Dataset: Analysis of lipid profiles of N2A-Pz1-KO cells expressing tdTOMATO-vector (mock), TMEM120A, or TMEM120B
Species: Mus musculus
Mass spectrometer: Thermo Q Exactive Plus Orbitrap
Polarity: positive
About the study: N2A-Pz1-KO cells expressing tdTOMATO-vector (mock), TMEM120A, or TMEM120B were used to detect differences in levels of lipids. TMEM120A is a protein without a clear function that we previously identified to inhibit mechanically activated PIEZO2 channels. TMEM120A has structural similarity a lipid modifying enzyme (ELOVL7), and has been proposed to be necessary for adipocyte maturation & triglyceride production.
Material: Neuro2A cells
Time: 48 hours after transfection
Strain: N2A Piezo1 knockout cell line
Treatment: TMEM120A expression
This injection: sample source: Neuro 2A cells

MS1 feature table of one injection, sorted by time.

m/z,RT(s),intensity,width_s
904.728,966,1.2e5,12
832.738,966,1.2e5,16
868.738,966,1.1e5,11
909.830,966,9.6e4,13
950.873,966,7.6e4,13
852.801,966,2.8e5,11
866.780,966,2.3e5,11
844.738,966,2.0e5,15
716.619,966,1.6e5,11
596.597,967,4.9e5,12
780.743,967,3.9e5,12
762.603,967,3.0e5,12
695.690,967,1.4e5,11
908.749,967,8.9e4,10
1011.853,968,5.7e5,20
823.757,968,2.1e5,9
1032.832,968,9.8e4,19
1055.899,968,8.7e4,12
878.816,968,3.0e5,13
903.725,968,1.9e5,15
895.757,968,8.0e4,11
781.747,969,2.5e5,11
799.678,969,4.7e5,11
864.800,969,3.2e5,12
693.542,969,1.7e5,10
806.758,969,1.3e5,12
845.741,969,1.2e5,13
758.665,969,1.0e5,12
886.676,969,8.8e4,13
552.571,970,1.4e5,11
894.753,970,1.4e5,11
879.819,970,1.9e5,12
694.612,971,1.1e5,10
825.693,971,2.8e5,12
712.717,971,2.0e5,11
1036.866,971,1.1e5,19
912.785,971,9.0e4,14
950.800,972,4.7e5,15
929.741,972,1.5e5,13
409.382,972,1.9e5,11
870.754,973,2.6e5,12
890.816,973,1.5e5,12
904.832,973,1.5e5,13
578.587,973,1.5e5,12
740.608,973,2.3e5,10
743.557,973,1.5e5,11
767.637,973,8.7e4,9
726.696,974,3.6e5,10
951.804,974,3.0e5,16
891.819,974,1.1e5,11
782.722,975,3.8e5,12
766.634,975,1.5e5,11
742.634,975,1.3e5,12
861.714,975,1.1e5,12
713.720,975,9.4e4,10
885.830,975,4.4e5,12
936.822,975,1.2e5,11
938.801,975,7.4e4,14
587.606,976,3.7e5,9
986.820,976,1.6e5,16
920.769,976,7.3e4,12
1156.115,976,1.1e5,7
683.652,976,8.0e4,14
889.782,977,1.4e5,12
311.330,977,1.4e5,11
602.586,977,9.9e4,11
808.738,977,6.2e5,10
911.845,977,3.7e5,12
882.774,977,3.5e5,16
784.681,977,1.1e5,9
702.602,978,4.6e5,12
886.833,978,1.4e5,10
1157.119,978,1.3e5,6
719.557,978,1.3e5,11
709.668,978,9.1e4,11
615.567,978,4.1e5,10
752.712,978,3.7e5,11
594.589,978,1.5e5,9
654.639,978,1.2e5,9
682.649,978,1.2e5,16
708.664,978,1.0e5,13
327.325,978,7.4e4,10
680.654,979,9.3e4,10
930.810,979,7.4e4,11
915.797,979,1.3e5,10
628.602,979,1.2e5,9
976.816,979,8.1e4,20
910.842,980,6.2e5,12
768.664,980,4.0e5,9
593.586,980,3.0e5,10
896.769,980,2.8e5,17
638.644,980,2.5e5,8
616.571,980,2.1e5,8
937.860,980,1.3e5,10
690.603,980,1.9e5,7
636.628,980,1.2e5,10
851.709,980,1.1e5,10
779.728,981,7.7e4,16
936.857,983,1.7e5,12
868.795,983,1.6e5,11
894.811,983,1.1e5,11
932.790,983,9.0e4,14
826.776,983,7.5e4,11
870.774,983,7.5e4,15
880.831,983,5.6e5,11
740.619,983,1.8e5,11
778.727,983,1.5e5,9
1013.869,983,1.5e5,19
931.756,983,1.3e5,13
897.772,984,1.8e5,17
833.746,984,1.1e5,13
866.815,984,5.2e5,11
801.693,984,5.0e5,11
386.349,984,2.1e5,12
869.798,984,1.1e5,10
898.868,984,9.0e4,11
859.808,984,8.6e4,11
952.816,985,7.4e5,16
881.834,985,3.2e5,11
885.859,985,1.4e5,11
861.771,985,1.2e5,13
900.878,985,7.3e5,12
922.784,985,3.2e5,11
557.456,985,1.9e5,12
539.445,985,1.9e5,11
843.812,985,1.6e5,12
523.471,985,1.2e5,12
912.883,985,9.0e4,10
808.774,986,4.1e5,15
851.786,986,3.4e5,11
871.844,986,8.9e4,11
895.814,986,8.6e4,9
860.768,986,1.9e5,14
367.335,987,5.1e5,13
827.708,987,7.4e5,13
385.346,987,7.1e5,13
892.831,987,6.4e5,12
872.768,987,5.6e5,18
901.882,987,2.6e5,11
1038.881,987,2.0e5,20
923.787,987,1.8e5,12
570.546,987,1.5e5,9
581.586,987,1.0e5,9
915.897,988,2.9e5,10
809.778,988,2.9e5,13
834.788,988,2.0e5,13
808.758,988,1.4e5,11
653.999,988,1.3e5,178
737.677,988,1.1e5,13
906.847,988,6.7e5,12
953.819,988,5.0e5,16
563.915,988,1.8e5,452
856.821,988,9.2e4,11
540.448,988,9.0e4,12
957.771,988,8.8e4,10
599.616,989,4.1e5,11
624.628,989,9.8e4,11
1014.851,989,9.5e4,12
751.692,989,7.2e5,15
728.617,989,6.5e5,17
918.846,989,4.7e5,13
932.862,989,4.7e5,11
893.834,989,4.3e5,11
793.739,989,4.1e5,14
786.697,989,2.2e5,20
835.791,989,1.2e5,17
886.862,989,1.0e5,10
603.568,989,7.5e4,15
898.785,990,5.4e5,13
828.712,990,4.6e5,13
744.649,990,3.6e5,15
978.831,990,1.9e5,17
948.800,990,1.6e5,9
800.711,990,1.6e5,13
955.871,990,7.8e4,15
722.655,991,6.7e5,15
721.573,991,3.2e5,17
371.357,991,1.6e5,18
853.724,992,5.7e5,15
899.788,992,3.5e5,12
933.866,992,2.6e5,14
979.834,992,1.3e5,17
580.602,992,8.0e4,15
889.745,992,2.5e5,15
722.577,992,1.6e5,13
949.803,992,8.9e4,12
604.602,992,8.1e4,13
945.865,993,7.8e4,15
810.753,993,6.0e5,12
737.700,993,1.7e5,10
854.758,993,1.6e5,11
839.824,993,1.2e5,11
924.800,994,3.8e5,16
631.621,994,1.8e5,10
912.857,994,6.1e5,11
759.682,994,2.4e5,10
939.876,994,2.3e5,11
510.495,994,1.3e5,11
958.878,994,1.2e5,13
481.461,994,8.4e4,12
